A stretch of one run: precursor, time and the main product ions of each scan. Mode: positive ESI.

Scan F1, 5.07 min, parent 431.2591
strong (>30%): 431.260
medium (5-30%): 133.065
weak (<5%): 111.080 127.111 134.067 145.010 151.100 163.153 171.133 177.111 180.978 187.094 190.865 217.135 219.199 227.065 247.059 254.118 294.239 306.058 331.118 373.285 390.038 396.135 404.716 427.237 429.217 429.289

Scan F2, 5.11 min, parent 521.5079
strong (>30%): 95.011 102.073 139.056 194.123 204.006 204.998 211.941 214.114 235.167 247.942 333.099 371.272 377.190 395.483 405.008 418.663 444.198 451.489 455.515 460.271 465.304 475.275 498.506 502.738 507.495 509.994 516.529 519.310

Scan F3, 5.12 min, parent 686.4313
strong (>30%): 171.137 686.427
medium (5-30%): 133.063 133.084 145.046 155.070 170.857 171.799 172.139 199.095 218.861 243.120 259.799 281.994 405.332 436.918 446.842 456.190 469.839 504.581 536.567 588.998 607.239 616.789 620.314 651.396 666.305 669.412

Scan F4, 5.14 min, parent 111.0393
strong (>30%): 88.022 97.027 106.018

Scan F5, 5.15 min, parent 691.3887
strong (>30%): 171.141 691.393
medium (5-30%): 127.107 172.107 211.154 226.021 227.128 249.946 267.111 290.134 307.193 315.015 381.158 418.350 467.253 486.224 491.692 515.734 537.341 569.318 604.856 631.015 631.849 635.116 647.343 670.437 673.400 674.030

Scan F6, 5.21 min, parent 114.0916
strong (>30%): 114.092
medium (5-30%): 106.943

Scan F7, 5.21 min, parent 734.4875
strong (>30%): 171.139 734.497
medium (5-30%): 89.058 91.065 113.056 133.088 172.143 175.095 215.157 251.160 263.856 282.155 289.031 310.810 358.781 373.002 374.193 391.260 481.044 481.881 486.891 592.317 592.520 620.854 686.395 695.906 697.958 719.348

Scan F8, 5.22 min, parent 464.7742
strong (>30%): 171.137 456.270 458.273
medium (5-30%): 89.062 99.045 105.071 137.062 172.091 174.071 174.102 218.970 226.102 232.174 245.086 245.154 254.099 293.156 297.974 306.159 331.179 337.183 377.665 391.213 393.233 394.207 413.186 458.771 461.218

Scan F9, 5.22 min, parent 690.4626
strong (>30%): 101.029 133.086 171.135 172.144 199.174 209.152 222.918 233.074 279.091 285.719 330.008 339.842 351.193 387.150 407.203 409.252 419.156 482.676 511.274 521.343 601.316 625.161 643.485 651.208 652.385 687.922 688.370 690.468

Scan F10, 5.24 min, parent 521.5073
strong (>30%): 95.009 145.101 171.140 172.138 228.908 247.938 258.964 267.989 319.949 434.954 466.767 475.119 498.496 499.007 505.398 507.496 508.003 519.324 519.764
medium (5-30%): 261.002 301.147 331.143 391.174 415.213 433.935 501.331 508.482 511.625

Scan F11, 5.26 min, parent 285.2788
strong (>30%): 89.060 108.941 135.042 142.087 161.090 175.013 179.979 181.198 202.037 225.259 240.228 240.236 240.246 241.239 243.225 268.155 268.194 268.301
medium (5-30%): 261.099

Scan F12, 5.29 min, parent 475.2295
strong (>30%): 171.136 249.109
medium (5-30%): 133.093 162.013 172.099 191.104 215.101 227.134 249.996 250.112 264.159 290.131 307.855 325.201 337.106 342.070 359.007 367.318 400.217 417.168 420.031 435.178 435.232 443.260 447.245 450.834 465.754 473.089

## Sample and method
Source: Homo sapiens
Acquired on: maXis
Material: skin swab, Arm
Treatment: personal products before study
Time: week 0
Clinical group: healthy
Method: C18 positive ESI, maXis Q-TOF
Title: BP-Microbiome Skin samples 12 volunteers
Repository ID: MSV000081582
